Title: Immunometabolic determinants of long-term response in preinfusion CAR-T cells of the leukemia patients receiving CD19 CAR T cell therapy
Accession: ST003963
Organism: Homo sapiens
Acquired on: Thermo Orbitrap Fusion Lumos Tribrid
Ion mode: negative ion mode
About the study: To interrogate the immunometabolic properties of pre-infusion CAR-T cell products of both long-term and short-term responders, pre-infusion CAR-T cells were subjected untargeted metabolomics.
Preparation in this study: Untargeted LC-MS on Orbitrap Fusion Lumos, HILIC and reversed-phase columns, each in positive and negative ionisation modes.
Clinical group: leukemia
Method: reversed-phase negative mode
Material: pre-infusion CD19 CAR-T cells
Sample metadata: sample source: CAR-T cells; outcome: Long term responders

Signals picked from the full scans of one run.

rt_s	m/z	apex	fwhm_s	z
2	145.942	2.8e5	14	-
2	362.876	2.4e5	8	1
2	325.854	2.3e5	3	-
2	240.911	2.1e5	2	-
2	202.475	1.5e5	7	3
2	264.874	1.4e5	4	-
2	307.866	1.3e5	5	-
2	218.869	1.3e5	3	-
2	704.648	1.2e5	4	-
2	419.802	1.2e5	3	-
2	434.806	1.2e5	4	-
2	224.909	1.1e5	13	-
2	364.799	1.0e5	3	-
2	412.785	9.6e4	4	-
2	425.779	8.7e4	3	-
2	424.784	8.2e4	2	-
2	376.851	7.9e4	4	-
2	252.830	7.9e4	6	-
2	400.758	7.1e4	4	-
2	303.862	6.6e4	2	-
2	316.870	6.2e4	6	-
2	260.863	6.0e4	6	-
2	174.878	5.6e4	4	-
2	186.934	5.5e4	16	-
2	312.860	5.3e4	6	-
3	189.932	3.8e5	15	1
3	340.855	3.6e5	7	-
3	558.717	3.4e5	4	1
3	772.580	3.1e5	3	1
3	386.842	3.0e5	4	-
3	280.869	3.0e5	4	-
3	292.869	3.0e5	4	-
3	486.786	3.0e5	6	1
3	486.766	2.7e5	4	1
3	472.761	2.7e5	6	-
3	191.924	2.7e5	5	-
3	112.999	2.6e5	2	-
3	544.691	2.5e5	4	-
3	698.655	2.4e5	3	-
3	179.936	2.4e5	41	-
3	404.847	2.3e5	7	-
3	298.835	2.3e5	6	-
3	667.654	2.2e5	3	-
3	918.512	2.2e5	3	-
3	699.651	2.0e5	4	-
3	479.791	1.9e5	3	-
3	670.659	1.9e5	3	-
3	398.760	1.8e5	4	-
3	567.728	1.8e5	4	-
3	768.638	1.6e5	4	1
3	147.939	1.5e5	7	-
3	551.727	1.4e5	3	-
3	474.782	1.4e5	4	-
3	342.825	1.3e5	43	-
3	405.789	1.3e5	3	-
3	669.654	1.3e5	7	-
3	474.760	1.3e5	6	-
3	771.580	1.2e5	3	-
3	626.649	1.2e5	3	-
3	546.690	1.1e5	5	1
3	324.835	1.1e5	8	-
3	279.861	1.1e5	4	-
3	620.712	1.1e5	3	-
3	586.691	1.1e5	3	-
3	770.585	1.1e5	3	-
3	846.580	1.0e5	3	-
3	202.105	1.0e5	6	-
3	571.711	1.0e5	3	-
3	442.750	1.0e5	4	-
3	550.728	1.0e5	4	-
3	152.905	1.0e5	6	-
3	628.721	9.8e4	2	-
3	817.579	9.5e4	7	-
3	331.864	9.5e4	4	-
3	630.721	9.5e4	2	-
3	103.920	9.2e4	18	-
3	201.352	8.7e4	5	-
3	475.780	8.3e4	5	-
3	115.040	8.3e4	18	-
3	439.808	7.9e4	4	-
3	100.954	7.5e4	7	-
3	621.711	7.5e4	5	-
3	339.859	7.4e4	9	-
3	237.898	7.2e4	3	-
3	178.292	7.1e4	3	-
3	920.512	7.1e4	2	-
3	319.878	7.0e4	2	-
3	406.811	7.0e4	3	-
3	732.623	6.8e4	3	-
3	332.863	6.5e4	4	-
3	338.840	6.4e4	3	-
3	917.515	6.4e4	3	-
3	658.640	6.3e4	4	-
3	396.789	6.1e4	3	-
3	129.056	6.1e4	48	-
3	300.832	6.0e4	7	-
3	294.870	6.0e4	9	-
3	456.790	5.8e4	13	-
3	618.765	5.7e4	6	-
3	376.817	5.3e4	7	-
3	342.854	5.1e4	15	-
3	322.898	5.1e4	10	-
3	560.685	5.1e4	3	-
3	196.895	2.2e5	11	-
3	202.099	1.9e5	8	-
3	201.685	1.7e5	11	-
3	202.472	1.6e5	9	3
3	202.103	1.3e5	9	-
3	466.816	1.1e5	6	-
3	320.887	8.4e4	15	-
3	141.031	7.4e4	48	-
3	185.934	6.0e4	6	-
4	258.916	1.7e5	15	-
4	135.045	9.1e4	17	-
4	105.936	8.8e4	12	-
5	163.929	1.5e5	11	-
5	106.944	8.3e4	43	-
5	114.020	6.8e4	13	-
5	202.058	2.3e5	6	-
5	182.897	2.0e5	13	-
5	362.784	1.5e5	8	-
5	148.919	7.5e4	45	-
5	202.116	6.1e4	3	-
5	525.717	5.7e4	10	-
5	316.801	5.0e4	9	-
6	202.096	2.2e5	17	-
6	671.650	1.9e5	8	-
6	597.722	1.3e5	8	1
6	654.646	8.9e4	8	1
6	582.715	7.6e4	8	-
6	325.833	7.5e4	10	-
6	113.025	7.4e4	48	-
6	472.834	6.6e4	11	-
6	436.785	6.5e4	10	-
6	102.934	5.8e4	28	-
6	537.717	5.3e4	15	-
6	311.975	5.1e4	9	-
6	136.910	3.1e5	15	-
6	138.907	1.0e5	12	-
7	451.792	1.9e5	12	-
7	138.020	6.8e4	48	-
7	123.009	5.3e4	48	-
7	466.795	1.3e5	12	-
7	121.030	1.3e5	31	-
7	454.789	1.2e5	12	-
7	304.857	1.0e5	10	-
7	149.025	6.8e4	30	-
7	152.036	5.9e4	28	-
7	153.900	5.3e4	13	-
8	117.929	4.0e5	5	-
8	112.999	3.9e5	11	-
8	127.015	1.9e5	53	-
8	420.790	9.5e4	11	-
8	128.010	5.4e4	46	-
8	115.015	5.0e4	48	-
9	601.718	1.4e5	11	-
9	667.705	1.1e5	10	-
9	716.645	8.2e4	11	1
9	566.721	6.3e4	10	-
9	450.788	5.1e4	9	-
9	134.865	3.1e5	12	-
9	305.861	2.9e5	19	-
9	521.774	2.7e5	13	1
9	455.788	2.1e5	15	-
9	494.790	1.4e5	13	1
9	656.716	1.4e5	14	-
9	452.790	1.3e5	12	-
9	443.758	1.1e5	11	-
9	170.871	9.2e4	14	-
9	126.881	8.8e4	13	-
9	611.718	8.5e4	14	-
9	246.864	8.4e4	20	-
9	194.925	8.3e4	45	-
9	465.787	7.0e4	17	-
9	299.825	6.7e4	20	-
9	172.868	5.7e4	13	-
9	603.715	5.6e4	15	-
9	199.888	5.5e4	12	-
9	519.778	5.3e4	13	-
10	297.827	2.0e5	19	-
10	146.924	1.8e5	44	-
10	263.866	1.6e5	18	-
10	197.891	1.3e5	14	-
10	511.792	6.6e4	16	-
10	570.714	1.2e5	12	-
10	457.783	8.2e4	16	-
10	274.859	6.8e4	38	-
10	154.015	5.6e4	23	-
10	166.051	5.4e4	20	-
11	126.905	2.8e5	29	-
11	306.859	1.3e5	31	-
11	644.715	7.8e4	12	-
11	497.788	6.9e4	26	-
11	137.025	6.9e4	48	-
11	290.854	2.1e5	20	-
12	379.786	5.6e4	15	-
12	132.868	3.9e5	13	-
12	136.863	1.0e5	13	-
12	129.019	8.9e4	50	-
12	202.041	6.1e4	7	-
13	395.781	9.7e4	35	-
13	348.860	8.5e4	38	-
13	324.846	7.3e4	20	-
13	441.787	6.3e4	35	-
14	496.789	1.4e5	19	-
14	615.712	1.1e5	22	-
14	566.772	6.9e4	30	-
14	469.781	3.4e5	38	1
14	375.844	2.0e5	22	-
14	407.782	1.5e5	29	-
14	128.035	1.2e5	52	-
14	190.889	8.1e4	46	-
14	488.756	5.8e4	17	-
14	202.031	5.5e4	6	-
15	492.771	7.0e4	26	-
15	523.775	7.0e4	22	-
15	500.785	1.9e5	36	-
15	111.020	1.3e5	51	-
15	143.936	1.0e5	39	-
15	660.710	9.4e4	39	-
15	160.893	7.9e4	46	-
15	164.896	5.3e4	39	-
16	112.999	3.6e5	2	-
16	202.058	3.1e5	9	-
16	184.890	5.2e4	46	-
16	158.893	5.1e4	47	-
17	162.894	1.2e5	47	-
17	116.035	6.4e4	47	-
17	205.935	1.5e5	42	-
17	209.927	1.1e5	39	-
18	118.927	1.6e5	12	-
18	308.857	6.0e4	19	-
18	237.931	1.1e5	43	-
18	187.889	6.1e4	46	-
18	188.888	5.4e4	41	-
19	224.921	9.4e4	32	-
19	122.894	8.9e4	33	-
19	156.895	7.6e4	48	-
19	137.899	1.4e5	33	-
19	199.900	1.4e5	35	-
20	257.914	8.6e4	43	-
20	159.860	8.5e4	31	-
20	141.913	6.9e4	28	-
20	467.786	5.9e4	36	-
20	127.870	1.4e5	31	-
20	202.049	7.2e4	5	-
22	278.853	1.1e5	38	-
23	114.934	2.6e5	17	-
23	239.903	2.5e5	43	-
23	125.873	2.3e5	31	-
23	202.058	2.2e5	3	-
23	223.902	9.4e4	34	-
23	163.942	8.9e4	43	-
24	112.999	3.2e5	16	-
24	219.862	7.0e4	30	-
25	252.916	3.2e5	33	-
25	242.887	1.3e5	29	-
25	257.857	5.1e4	40	-
26	233.931	3.6e5	43	-
26	118.927	1.9e5	9	-
26	285.909	1.2e5	43	-
26	159.894	7.6e4	45	-
26	502.781	6.5e4	35	-
26	187.874	5.8e4	32	-
27	202.093	2.3e5	21	-
27	241.892	8.7e4	38	-
27	236.929	2.7e5	43	-
28	123.947	2.5e5	7	-
28	350.859	1.7e5	35	-
28	114.934	3.1e5	8	-
28	202.112	5.3e4	9	-
29	202.049	6.1e4	5	-
30	324.859	7.7e4	34	-
31	101.941	1.7e5	41	-
31	202.472	6.9e4	7	-
32	130.937	5.9e4	29	-
32	146.932	5.1e4	48	-
32	309.857	2.7e5	37	-
32	311.852	1.0e5	38	-
32	463.768	6.1e4	31	-
33	420.841	3.2e5	31	-
33	173.871	8.6e4	32	-
33	174.864	5.9e4	37	-
33	202.048	5.3e4	6	-
34	205.839	3.2e5	17	-
34	100.934	2.7e5	29	-
34	216.854	1.8e5	34	-
34	356.831	1.0e5	33	-
34	262.851	9.8e4	30	-
34	209.833	9.4e4	24	-
34	251.822	7.4e4	26	-
34	207.836	3.2e5	23	-
34	378.779	2.7e5	28	-
34	197.809	1.5e5	3	-
34	157.863	1.5e5	30	-
34	195.811	1.3e5	3	-
34	199.806	7.4e4	3	-
34	118.933	7.4e4	35	-
35	537.769	5.1e4	30	-
35	112.999	2.7e5	12	-
36	114.934	3.0e5	6	-
36	192.929	1.7e5	49	-
37	123.947	2.3e5	5	-
37	259.856	8.9e4	33	-
37	151.071	2.7e5	51	-
38	118.927	2.2e5	21	-
38	377.844	5.5e4	28	-
39	199.852	5.2e4	25	-
39	208.934	6.2e4	19	-
39	488.828	5.7e4	25	-
42	198.938	1.3e5	47	-
42	446.766	1.0e5	23	-
43	329.839	1.1e5	27	-
43	116.934	6.0e4	10	-
43	130.983	7.3e4	2	-
44	163.898	1.3e5	26	-
44	119.908	1.3e5	27	-
44	147.947	6.8e4	28	-
44	202.050	6.2e4	4	-
44	174.926	6.2e4	30	-
44	229.874	6.2e4	43	-
45	202.476	9.9e4	7	-
45	482.812	8.6e4	7	-
45	201.687	6.5e4	7	-
46	466.834	3.0e5	6	-
46	112.999	2.6e5	4	-
46	291.884	8.2e4	6	-
46	231.916	6.3e4	6	-
46	344.891	7.6e4	6	-
47	102.989	1.4e5	7	1
47	202.055	1.4e5	9	-
47	273.911	8.3e4	6	-
47	535.819	7.8e4	5	1
47	291.947	6.5e4	5	-
47	120.955	5.6e4	6	-
47	148.950	2.2e5	6	1
47	503.867	1.9e5	5	1
47	134.895	1.8e5	26	-
47	418.891	1.6e5	5	1
47	298.884	1.3e5	5	1
47	421.838	1.2e5	6	-
47	519.844	1.2e5	5	1
47	265.877	9.2e4	6	-
47	375.831	8.8e4	6	1
47	502.918	8.2e4	3	1
47	467.835	8.0e4	6	-
47	532.873	5.8e4	4	1
47	580.814	5.6e4	5	-
47	415.812	5.6e4	4	-
47	468.833	5.1e4	6	-
47	436.867	5.0e4	5	-
48	405.864	2.2e5	5	1
48	516.897	1.2e5	5	1
48	290.949	1.1e5	5	-
48	347.837	1.0e5	6	-
48	246.960	1.0e5	6	-
48	434.867	8.0e4	5	-
48	501.921	7.5e4	4	-
48	244.964	7.3e4	5	-
48	276.954	6.2e4	5	-
48	422.886	5.4e4	5	1
48	132.924	2.6e5	27	-
48	289.949	2.5e5	5	-
48	146.961	1.9e5	7	-
48	175.969	1.5e5	6	1
48	262.930	1.5e5	5	1
48	184.904	1.3e5	6	-
48	246.886	1.2e5	6	-
48	308.905	1.0e5	6	-
48	423.837	8.5e4	6	-
48	320.887	8.5e4	6	-
48	156.963	7.7e4	6	-
48	317.917	6.4e4	6	-
48	164.928	6.2e4	6	-
48	314.861	5.8e4	5	-
48	136.892	5.8e4	25	-
48	537.817	5.4e4	5	1
49	112.999	2.8e5	6	-
49	459.872	6.1e4	3	-
49	571.854	6.0e4	5	1
49	323.900	5.1e4	6	-
50	343.894	3.4e5	2	-
50	340.947	2.4e5	2	1
50	457.874	2.4e5	5	-
50	356.924	1.7e5	2	-
50	525.862	1.4e5	2	-
50	473.851	9.2e4	6	-
50	298.896	9.1e4	2	-
50	489.826	5.4e4	2	-
50	486.881	5.1e4	4	-
50	411.881	3.8e5	2	-
50	242.944	3.7e5	3	-
50	476.921	3.2e5	3	-
50	479.869	2.3e5	2	-
50	420.842	1.9e5	3	-
50	488.829	1.3e5	2	-
50	303.913	1.3e5	7	-
50	329.839	9.9e4	2	-
51	446.906	3.8e5	3	-
51	396.892	3.2e5	3	-
